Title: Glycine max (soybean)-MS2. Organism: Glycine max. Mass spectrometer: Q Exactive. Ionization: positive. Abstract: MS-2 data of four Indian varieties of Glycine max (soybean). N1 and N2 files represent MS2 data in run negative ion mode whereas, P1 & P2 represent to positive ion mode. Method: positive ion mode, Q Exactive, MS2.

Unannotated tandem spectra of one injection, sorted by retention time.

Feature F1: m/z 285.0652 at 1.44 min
strong (>30%): 263.9048 171.0139
medium (5-30%): 244.9376 57.0707 155.0194 237.0969 153.0029 280.9398 262.9277
weak (<5%): 260.9334 63.0002 160.9769 98.9844

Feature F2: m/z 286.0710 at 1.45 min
strong (>30%): 263.9048 171.0140
medium (5-30%): 244.9369 262.9284 264.9060 284.2953
weak (<5%): 155.0191 237.0983 98.9848

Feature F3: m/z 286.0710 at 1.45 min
strong (>30%): 263.9050 171.0140
medium (5-30%): 244.9356 262.9286 155.0190
weak (<5%): 264.9052 98.9845 63.0003 237.0969

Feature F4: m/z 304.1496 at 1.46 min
strong (>30%): 263.9047 258.9519
medium (5-30%): 126.1278 171.0139 219.1745 72.0814 234.9514 237.0973 276.9628 286.9210 264.9048 244.9365
weak (<5%): 267.1494 245.8955

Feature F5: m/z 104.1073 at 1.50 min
strong (>30%): 97.0080
medium (5-30%): 84.9602 99.0037 78.9976 104.1073 60.9872 71.9525
weak (<5%): 56.9655

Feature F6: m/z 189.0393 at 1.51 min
strong (>30%): 84.9603 149.0234 88.0220 56.9655 100.9916 185.9276
medium (5-30%): 119.0015 186.9648 84.0448 186.9354 179.0223 119.0856 102.9708 178.9329 139.0178 176.9807 85.0287 173.0825 105.9634 55.9350 121.0081 132.9279

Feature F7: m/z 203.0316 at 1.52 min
strong (>30%): 149.0233 129.1386
medium (5-30%): 112.1122 178.9768 57.0706 192.9108 176.9809 161.0961 177.9802 200.9967 155.8995 114.0549 60.0449
weak (<5%): 84.9601 185.0957

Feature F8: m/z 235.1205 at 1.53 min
strong (>30%): 213.9226 179.1066 201.9228 183.9123
medium (5-30%): 57.0706 203.9385 55.9351 231.9330 219.9337 84.9602 211.9277

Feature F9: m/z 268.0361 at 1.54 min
strong (>30%): 91.0578 93.0371 75.0266 77.0423 73.0474 105.0733
medium (5-30%): 59.0318 119.0888 61.0111 97.1016 133.1044 111.1171 245.2291 79.0215 147.1198 87.0629 175.1513 161.1354 69.0706 114.0736 83.0860 100.0581

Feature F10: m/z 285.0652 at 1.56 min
strong (>30%): 263.9052 171.0139
medium (5-30%): 244.9361 262.9294 237.0978 155.0190 57.0705 98.9845
weak (<5%): 85.1010 125.0001 160.9760 172.0130 280.9390 153.0032

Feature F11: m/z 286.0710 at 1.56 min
strong (>30%): 263.9049 171.0139
medium (5-30%): 98.9843 264.9035 155.0186 153.0032
weak (<5%): 281.9156 244.9358 57.0705 237.0977 63.0002

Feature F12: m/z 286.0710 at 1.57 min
strong (>30%): 263.9049 171.0140
medium (5-30%): 244.9358 262.9279 284.2935
weak (<5%): 98.9846 153.0030 155.0192

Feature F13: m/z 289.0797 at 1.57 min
strong (>30%): 90.9769 263.9045 264.9039 260.9349 234.9509 265.9009
medium (5-30%): 174.0379 98.9847 270.9164 286.9211 189.0650 190.0221 204.0679

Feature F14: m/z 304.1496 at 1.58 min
strong (>30%): 263.9048 258.9516
medium (5-30%): 126.1277 219.1741 171.0137 72.0813 286.9207 244.9359 281.9152 237.0971 294.9172 143.1543 276.9619
weak (<5%): 84.9602 261.9095 262.9272

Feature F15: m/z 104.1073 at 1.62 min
strong (>30%): 97.0080
medium (5-30%): 78.9976 99.0036 84.9602 104.1073 60.9871
weak (<5%): 71.9525

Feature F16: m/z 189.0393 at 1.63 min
strong (>30%): 84.9603 88.0220 185.9278 100.9911 56.9654 149.0233 119.0016
medium (5-30%): 186.9650 102.9705 187.1263 84.0447 161.1320 125.0019 179.0231 186.9351 72.0811 161.0126 83.0859 55.9351 167.0296 139.0183 122.0192

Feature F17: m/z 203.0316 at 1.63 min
strong (>30%): 149.0234
medium (5-30%): 129.1388 112.1124 57.0706 178.9769 161.0961 176.9808 192.9117 200.9958 177.9802 84.9602 155.8996 114.0553
weak (<5%): 60.0450 96.0444

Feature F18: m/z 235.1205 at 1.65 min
strong (>30%): 213.9225 179.1066 201.9227
medium (5-30%): 183.9123 57.0707 55.9351 219.9330 203.9381 231.9334 84.9600 211.9275 216.9412
weak (<5%): 149.0233

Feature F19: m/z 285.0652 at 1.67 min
strong (>30%): 263.9050 171.0138
medium (5-30%): 244.9373 262.9280 63.0002 155.0197 153.0034 280.9388 160.9770 71.0860 237.0969 133.0850 85.1016 69.0705
weak (<5%): 276.9045 98.9843 93.0371 57.0705

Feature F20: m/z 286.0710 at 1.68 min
strong (>30%): 263.9048 171.0139
medium (5-30%): 237.0968 262.9267 264.9050 63.0002 98.9845 281.9162 160.9764
weak (<5%): 199.0443 244.9358 57.0705

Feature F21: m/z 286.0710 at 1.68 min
strong (>30%): 263.9046 171.0142
medium (5-30%): 262.9265 63.0003 155.0193 98.9845 264.9022 57.0706 160.9765 199.0450 237.0971 124.9996 244.9350 71.0861 172.0134
weak (<5%): 93.0370 284.2936 261.9087 280.9363

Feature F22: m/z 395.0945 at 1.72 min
strong (>30%): 84.9602
medium (5-30%): 234.9608 216.9511 258.9639 102.9705 372.9453 384.8896 218.9834 385.8900 350.8847 197.0058 214.9727 380.3993 388.8935 378.8899
weak (<5%): 368.9035 232.9823 120.9807 379.8954 259.9652 225.0003 373.9452

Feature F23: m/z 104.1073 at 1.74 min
strong (>30%): 84.9602
medium (5-30%): 102.0223 71.9525 97.0080 86.9932 56.9655 60.9961 79.0065 84.0119 100.0247 68.9828
weak (<5%): 78.9976 99.0036

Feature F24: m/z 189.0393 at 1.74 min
strong (>30%): 84.9602
medium (5-30%): 185.0296 105.9632 102.9707 182.9805 184.9900 105.0034 180.9673 166.9769 166.9900 56.9655 100.9915 183.9809 138.9939 178.9337 164.9929 88.0218 119.0193 179.0222
weak (<5%): 119.0015 167.9634 149.9525

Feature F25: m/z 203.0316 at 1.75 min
strong (>30%): 190.9886 192.9862 191.9896
medium (5-30%): 200.9729 162.9937 172.9781 84.9602 174.9755 164.9911 173.9788 193.9872 88.9531 163.9946 134.9989 116.9885 136.9965 135.9999
weak (<5%): 154.9674 156.9649 182.9621

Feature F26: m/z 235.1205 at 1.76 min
strong (>30%): 216.9504 84.9602
medium (5-30%): 217.9518 218.9480 198.9397 206.9660 188.9560 102.9709 210.9519
weak (<5%): 179.1066

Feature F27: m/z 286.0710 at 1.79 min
strong (>30%): 258.9634 240.9528 274.9408
medium (5-30%): 259.9645 256.9305 276.9390 206.9662 276.9738 188.9556 275.9423 241.9539 84.9603 258.9293 246.9462 262.9229 218.9834 218.9336 257.9315 220.9813 228.9357
weak (<5%): 244.9127 216.9523

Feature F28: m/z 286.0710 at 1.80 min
strong (>30%): 258.9633 274.9407 240.9527
medium (5-30%): 259.9643 256.9304 276.9389 206.9662 276.9737 188.9556 84.9602 275.9420 246.9460 241.9536 218.9832 258.9292 262.9231 218.9334 220.9814 234.9611 257.9313 208.9626 216.9518

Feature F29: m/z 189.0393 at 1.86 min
strong (>30%): 84.9602 128.0193
medium (5-30%): 185.0296 105.9633 102.9706 166.9888 157.0047 105.0036 138.9939 100.0248 146.0297 129.0204 164.9915 110.0088 56.9655 130.0167
weak (<5%): 120.9810 149.9526 86.9933 185.9847 85.0289 57.0342

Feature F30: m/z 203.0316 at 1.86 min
strong (>30%): 190.9887 192.9862 191.9896 200.9731
medium (5-30%): 172.9783 174.9755 84.9603 173.9791 162.9939 164.9913 88.9531 193.9872 163.9946 134.9990 154.9674 156.9645 116.9885 155.9681 136.9963 144.9830 179.9917 118.9859
